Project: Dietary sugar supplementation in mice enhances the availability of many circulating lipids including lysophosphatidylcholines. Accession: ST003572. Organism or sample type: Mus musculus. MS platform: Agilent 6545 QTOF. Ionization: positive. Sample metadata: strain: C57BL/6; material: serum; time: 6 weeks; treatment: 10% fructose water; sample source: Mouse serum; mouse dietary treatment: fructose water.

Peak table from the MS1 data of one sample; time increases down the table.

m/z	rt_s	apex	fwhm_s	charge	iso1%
559.5	1123	3.3e2	3	-	-
814.6	1123	1.1e3	23	-	-
484.4	1124	3.6e2	25	-	-
242.9	1125	5.6e2	25	-	-
784.6	1125	4.0e2	4	-	-
766.6	1125	1.4e3	2	-	-
730.6	1125	1.3e3	6	1	59
580.4	1125	5.8e2	5	-	-
936.6	1125	3.2e2	6	-	-
753.5	1126	1.7e3	2	-	-
805.6	1126	6.1e2	4	-	-
639.5	1126	5.0e2	6	-	-
774.5	1126	3.9e2	6	-	-
159.0	1127	3.3e2	14	-	-
756.6	1127	1.2e3	6	1	51
804.6	1127	1.1e3	6	1	58
589.5	1127	4.9e2	8	-	-
746.6	1127	4.8e2	5	-	-
783.7	1127	4.0e2	2	-	-
738.6	1128	3.5e2	3	-	-
634.5	1129	3.6e2	6	-	-
944.7	1129	4.5e2	7	-	-
702.4	1130	1.8e3	10	1	39
781.6	1130	8.1e2	7	-	-
770.4	1130	5.3e2	5	-	-
743.4	1130	4.8e2	7	-	-
520.5	1130	4.2e2	4	-	-
608.4	1130	4.0e2	4	-	-
792.6	1131	1.9e3	4	1	56
1363.9	1131	1.4e3	6	1	95
1325.9	1131	8.5e2	5	1	106
721.5	1131	1.9e3	9	1	68
753.4	1131	1.1e3	6	-	-
821.4	1131	4.0e2	5	-	-
945.7	1131	3.5e2	6	-	-
883.4	1132	3.6e2	4	-	-
607.4	1132	9.6e2	6	-	-
846.6	1132	4.6e2	9	-	-
754.5	1133	5.3e2	8	-	-
1328.0	1134	5.4e2	5	1	84
338.3	1135	3.9e2	14	-	-
660.6	1135	2.0e3	6	1	43
532.5	1135	4.2e2	4	-	-
704.5	1135	3.6e2	11	-	-
799.7	1136	5.7e2	7	1	54
566.6	1136	5.4e2	4	-	-
588.5	1137	8.9e2	6	1	48
808.7	1138	8.1e2	6	1	66
589.5	1138	6.7e2	7	-	-
610.2	1138	3.3e2	4	-	-
802.6	1138	3.3e2	5	-	-
788.6	1138	1.2e3	6	-	-
559.4	1138	9.6e2	5	1	42
691.5	1138	4.9e2	5	-	-
264.9	1138	3.5e2	7	-	-
741.5	1139	3.3e2	4	-	-
554.5	1140	5.3e2	5	-	-
288.9	1141	3.6e2	7	-	-
313.3	1141	4.4e2	5	-	-
631.5	1142	1.5e3	6	1	42
575.5	1142	7.2e2	6	1	44
220.9	1142	5.8e2	15	-	-
227.0	1142	5.2e2	26	-	-
577.5	1143	4.2e2	5	-	-
656.5	1143	3.4e2	6	-	-
844.7	1144	7.3e2	7	1	54
866.7	1145	1.4e3	6	1	59
484.4	1146	3.8e2	22	-	-
840.7	1147	5.7e2	4	1	53
788.6	1147	7.3e2	7	-	-
848.6	1148	1.1e3	6	1	52
714.6	1148	1.1e3	6	1	59
704.5	1148	4.1e2	68	-	-
852.6	1148	4.1e2	5	-	-
337.3	1148	1.1e3	6	1	36
827.6	1148	1.1e3	7	-	-
779.8	1148	5.8e2	5	1	51
848.6	1148	5.0e2	9	-	-
674.6	1149	5.7e2	6	-	-
601.5	1149	1.0e3	6	1	47
709.5	1149	3.9e2	5	-	-
891.7	1149	3.4e2	4	-	-
658.5	1150	1.3e3	6	1	41
339.3	1150	9.3e2	6	-	-
369.4	1150	8.4e2	9	-	-
828.6	1150	3.5e2	6	-	-
177.0	1150	3.3e2	3	-	-
638.6	1151	1.9e3	7	1	43
652.6	1151	6.5e2	6	1	59
799.7	1151	3.7e2	4	-	-
573.4	1151	8.4e2	6	-	-
760.6	1152	4.1e2	37	-	-
227.0	1153	4.2e2	17	-	-
577.5	1154	5.0e2	5	-	-
788.6	1154	4.9e2	3	-	-
782.6	1154	3.9e2	3	-	-
242.9	1155	5.3e2	13	-	-
783.6	1156	3.6e2	5	-	-
283.3	1156	6.3e2	2	-	-
788.6	1156	4.4e2	4	-	-
714.6	1157	1.1e3	5	1	47
674.6	1157	6.1e2	6	1	67
792.6	1157	4.4e2	4	1	72
828.7	1157	6.7e2	7	1	66
850.7	1158	9.5e2	6	-	-
779.8	1158	5.7e2	6	1	69
796.7	1158	4.1e2	4	-	-
829.6	1159	1.0e3	6	1	26
564.4	1159	6.5e2	5	-	-
828.6	1159	1.7e3	7	1	26
818.6	1159	1.1e3	6	1	55
741.6	1159	1.1e3	7	1	51
850.6	1159	9.7e2	7	1	64
792.6	1159	9.6e2	4	1	60
851.6	1159	5.2e2	7	-	-
770.7	1160	3.2e2	3	-	-
824.7	1161	6.5e2	7	1	77
371.3	1161	3.9e2	3	-	-
766.6	1161	5.0e2	4	-	-
603.5	1162	5.1e2	9	-	-
836.7	1163	1.0e3	2	-	-
788.6	1163	3.8e2	12	-	-
672.4	1163	3.6e2	3	-	-
667.5	1163	3.5e2	4	-	-
766.6	1163	5.8e2	9	-	-
388.4	1163	3.9e2	5	-	-
730.6	1164	4.2e2	5	-	-
840.7	1164	3.6e2	6	-	-
786.6	1165	3.2e2	9	-	-
904.7	1165	4.9e2	7	-	-
787.7	1165	4.2e2	2	1	75
802.6	1166	1.4e3	6	1	46
892.5	1166	4.3e2	21	1	87
716.4	1166	4.0e2	82	-	-
903.7	1167	9.1e2	6	-	-
920.6	1167	5.1e2	6	1	52
242.9	1167	4.0e2	20	-	-
283.3	1167	7.5e2	12	-	-
971.6	1167	3.3e2	5	-	-
667.7	1168	1.3e3	2	-	-
824.7	1168	5.2e2	11	-	-
440.4	1168	3.4e2	7	-	-
609.6	1169	4.9e2	7	-	-
748.5	1169	3.3e2	9	-	-
822.6	1169	7.2e2	6	1	56
809.6	1169	5.8e2	11	1	61
623.6	1169	3.4e2	4	-	-
788.7	1170	6.9e2	5	-	-
848.7	1170	6.3e2	6	1	53
548.5	1170	6.2e2	5	-	-
603.5	1170	4.2e2	3	-	-
743.6	1170	1.1e3	15	1	49
818.7	1170	5.5e2	8	1	61
733.6	1170	3.3e2	6	-	-
603.5	1171	4.1e2	4	-	-
177.0	1171	3.6e2	3	-	-
787.7	1171	1.3e3	8	-	-
512.9	1171	3.4e2	3	-	-
732.6	1172	6.5e2	8	-	-
754.6	1172	4.4e2	6	-	-
816.7	1173	3.3e2	11	-	-
936.6	1173	3.6e2	6	-	-
429.4	1174	8.2e2	6	-	-
430.4	1174	5.1e2	6	-	-
830.6	1174	4.0e2	6	-	-
656.5	1174	3.8e2	7	-	-
445.4	1174	2.0e3	6	1	32
805.6	1174	7.5e2	3	-	-
854.7	1174	4.4e2	3	-	-
549.4	1174	3.7e2	7	-	-
744.6	1175	3.7e2	3	-	-
591.5	1176	3.4e2	3	-	-
786.6	1176	3.2e2	5	-	-
804.6	1177	2.0e3	6	1	55
826.6	1177	1.2e3	6	1	58
808.6	1177	5.1e2	9	-	-
656.5	1177	4.6e2	4	-	-
756.6	1177	4.4e2	5	-	-
744.6	1178	4.4e2	5	-	-
288.9	1178	3.2e2	3	-	-
220.9	1179	4.8e2	59	-	-
577.4	1179	4.7e2	6	-	-
664.5	1179	3.3e2	7	-	-
668.5	1180	3.5e2	4	-	-
642.5	1180	3.2e2	3	-	-
227.0	1181	5.3e2	13	-	-
759.6	1181	4.0e2	9	1	68
662.6	1181	3.6e2	2	-	-
786.6	1183	3.4e2	4	-	-
607.5	1183	3.2e2	3	-	-
890.6	1183	3.9e2	5	-	-
591.5	1184	1.9e3	5	1	38
792.7	1184	9.5e2	3	-	-
917.6	1184	4.6e2	5	-	-
551.5	1184	4.0e2	5	-	-
793.7	1184	8.7e2	4	-	-
586.5	1184	4.8e2	5	-	-
911.8	1184	4.8e2	5	-	-
892.5	1184	4.4e2	28	-	-
764.6	1184	3.8e2	6	-	-
900.7	1185	7.1e2	6	1	56
891.6	1185	3.8e2	6	-	-
848.6	1185	1.3e3	6	-	-
897.8	1185	8.2e2	6	1	64
283.3	1185	8.2e2	23	-	-
630.6	1185	4.1e2	4	-	-
766.6	1185	3.7e2	5	-	-
780.6	1186	6.3e2	6	-	-
648.6	1186	4.2e2	5	-	-
758.6	1186	9.7e2	6	1	59
766.7	1186	7.9e2	3	1	45
822.6	1186	5.7e2	7	1	61
769.6	1186	5.2e2	9	-	-
838.7	1187	4.1e2	4	-	-
430.4	1188	4.8e2	7	-	-
871.8	1188	4.1e2	6	-	-
445.4	1189	1.7e3	6	1	30
313.3	1189	6.4e2	5	-	-
766.7	1189	5.5e2	3	-	-
816.7	1189	3.7e2	3	-	-
1212.0	1189	4.9e2	4	1	91
685.5	1189	4.5e2	5	-	-
744.6	1189	3.9e2	6	-	-
736.6	1189	3.2e2	5	-	-
577.5	1190	1.5e3	5	1	33
633.5	1190	1.2e3	6	1	52
741.5	1190	1.1e3	6	1	41
429.4	1190	7.0e2	9	-	-
484.4	1190	3.5e2	39	-	-
596.5	1191	3.4e2	4	-	-
667.5	1192	6.4e2	5	1	45
242.9	1192	4.0e2	23	-	-
662.6	1192	3.2e2	4	-	-
529.5	1192	4.5e2	5	-	-
684.2	1193	9.1e2	6	-	-
748.5	1193	4.4e2	9	-	-
528.4	1194	4.8e2	139	-	-
620.6	1194	6.7e2	7	-	-
621.6	1194	4.4e2	4	-	-
686.2	1194	3.4e2	6	-	-
659.5	1195	1.9e3	5	1	52
711.5	1195	5.5e2	6	-	-
634.6	1195	3.2e2	5	-	-
339.3	1196	1.7e3	7	1	33
603.5	1196	1.6e3	5	1	41
664.6	1197	5.9e2	11	-	-
616.6	1197	4.2e2	5	-	-
219.2	1197	1.4e3	2	-	-
478.4	1198	4.9e2	3	-	-
594.6	1199	5.9e2	4	-	-
604.6	1199	4.4e2	5	-	-
665.6	1199	3.3e2	5	-	-
801.7	1199	1.1e3	9	1	54
765.6	1199	1.0e3	23	1	33
618.6	1199	9.5e2	6	-	-
150.1	1199	8.0e2	5	-	-
575.5	1200	1.5e3	7	1	57
599.4	1200	1.1e3	7	1	47
370.4	1200	5.6e2	15	-	-
742.5	1200	5.4e2	6	-	-
205.1	1200	1.9e3	5	-	-
402.4	1200	1.3e3	5	-	-
167.1	1201	2.1e3	6	-	-
403.4	1201	6.3e2	4	-	-
590.5	1201	3.8e2	6	-	-
823.7	1201	3.6e2	6	-	-
264.9	1201	3.2e2	3	-	-
736.6	1202	7.1e2	5	1	58
632.6	1202	3.6e2	4	-	-
858.6	1202	3.7e2	2	-	-
670.6	1202	3.5e2	6	-	-
678.5	1203	4.8e2	2	-	-
668.6	1204	6.3e2	3	1	68
369.4	1204	1.7e3	14	-	-
563.4	1204	1.2e3	8	1	52
529.5	1205	4.2e2	4	-	-
834.7	1205	3.2e2	3	-	-
678.6	1206	9.4e2	4	1	52
558.5	1206	6.8e2	6	1	40
733.7	1206	4.2e2	4	-	-
668.6	1206	1.3e3	5	1	49
692.6	1206	4.1e2	5	-	-
646.6	1207	5.5e2	6	-	-
628.6	1207	5.1e2	8	-	-
614.5	1207	3.3e2	4	-	-
613.5	1208	6.6e2	7	-	-
159.0	1208	3.8e2	4	-	-
283.3	1209	8.7e2	48	-	-
642.6	1209	3.8e2	5	-	-
687.5	1210	4.8e2	6	-	-
484.4	1210	3.2e2	9	-	-
846.7	1210	3.2e2	3	-	-
288.9	1211	3.6e2	17	-	-
810.6	1213	3.7e2	3	-	-
780.7	1215	4.3e2	3	-	-
836.6	1215	4.4e2	4	-	-
284.3	1215	3.3e2	3	-	-
725.5	1216	4.4e2	6	-	-
242.9	1216	3.9e2	4	-	-
834.6	1216	3.9e2	4	-	-
892.5	1217	3.9e2	17	-	-
741.5	1217	4.7e2	9	-	-
936.6	1217	3.2e2	3	-	-
484.4	1218	4.4e2	23	-	-
742.5	1220	3.3e2	3	-	-
716.4	1221	3.3e2	5	-	-
625.5	1221	4.6e2	7	-	-
666.6	1221	4.1e2	6	-	-
806.7	1222	3.9e2	5	-	-
689.6	1222	3.6e2	4	-	-
216.9	1222	3.2e2	9	-	-
551.4	1223	3.8e2	3	-	-
1079.9	1223	9.2e2	4	1	76
688.6	1223	7.5e2	8	-	-
662.6	1223	4.6e2	5	-	-
772.6	1223	4.0e2	7	-	-
640.6	1223	3.4e2	4	-	-
769.6	1224	6.0e2	5	-	-
766.6	1225	5.2e2	6	-	-
850.7	1225	3.5e2	5	-	-
242.9	1225	3.4e2	5	-	-
656.6	1226	5.5e2	3	-	-
815.7	1227	1.1e3	9	1	61
681.7	1227	8.1e2	7	-	-
760.6	1227	4.9e2	7	1	69
615.6	1227	1.1e3	6	1	53
771.6	1227	7.9e2	9	-	-
593.6	1228	1.2e3	7	1	44
694.7	1228	8.8e2	5	1	51
680.7	1228	1.6e3	7	-	-
837.7	1228	6.0e2	11	1	60
766.6	1228	4.5e2	6	-	-
617.5	1229	5.2e2	7	-	-
792.6	1230	3.4e2	6	-	-
716.4	1231	3.8e2	7	-	-
797.6	1232	4.2e2	5	-	-
704.5	1232	3.8e2	19	-	-
672.5	1234	4.6e2	3	-	-
678.5	1234	3.8e2	3	-	-
671.5	1235	1.7e3	5	1	47
666.6	1235	6.3e2	6	-	-
473.4	1235	4.3e2	5	-	-
677.5	1235	7.5e2	12	-	-
687.5	1236	5.4e2	4	-	-
672.6	1236	3.7e2	6	-	-
614.6	1238	5.8e2	4	-	-
837.7	1238	3.2e2	6	-	-
619.5	1239	1.8e3	6	1	43
794.7	1239	5.3e2	5	1	49
878.8	1239	4.5e2	4	-	-
579.5	1239	4.4e2	5	-	-
635.5	1239	3.5e2	4	-	-
902.7	1239	3.6e2	3	-	-
658.6	1240	4.8e2	6	-	-
899.8	1240	4.5e2	3	-	-
850.7	1240	4.5e2	7	-	-
429.4	1240	4.5e2	7	-	-
792.6	1242	5.3e2	5	-	-
824.6	1242	5.0e2	6	-	-
802.6	1243	8.3e2	5	1	66
645.5	1243	1.3e3	6	1	48
640.6	1243	5.1e2	6	-	-
704.5	1244	4.1e2	26	-	-
220.9	1244	3.7e2	6	-	-
288.9	1244	3.3e2	3	-	-
748.5	1245	3.3e2	13	-	-
760.2	1246	2.0e3	5	-	-
762.2	1246	5.1e2	5	-	-
671.6	1246	4.3e2	4	-	-
672.5	1246	4.3e2	3	-	-
725.5	1246	3.8e2	5	-	-
761.2	1247	1.0e3	5	-	-
722.6	1247	4.8e2	3	-	-
484.4	1247	4.0e2	27	-	-
429.4	1248	3.9e2	9	-	-
806.7	1249	4.1e2	5	-	-
729.6	1249	3.5e2	9	-	-
1319.2	1249	3.2e2	3	-	-
749.8	1249	1.8e3	5	1	58
692.7	1249	5.2e2	4	-	-
654.6	1250	5.1e2	5	-	-
686.6	1250	8.1e2	6	1	57
737.7	1250	5.8e2	6	1	50
793.7	1250	5.7e2	10	-	-
722.6	1250	5.4e2	2	1	70
676.6	1250	4.8e2	5	-	-
604.6	1251	7.4e2	6	1	54
723.7	1251	5.8e2	4	-	-
727.6	1251	1.7e3	7	1	68
622.6	1251	1.6e3	6	1	50
709.7	1252	1.1e3	5	1	60
792.7	1252	1.0e3	8	-	-
369.4	1253	1.1e3	16	1	39
743.6	1253	4.4e2	12	-	-
727.6	1254	1.8e3	3	-	-
850.8	1254	4.8e2	4	-	-
220.9	1254	3.3e2	3	-	-
698.6	1255	9.7e2	10	-	-
783.7	1256	4.4e2	3	-	-
703.6	1257	1.6e3	11	1	50
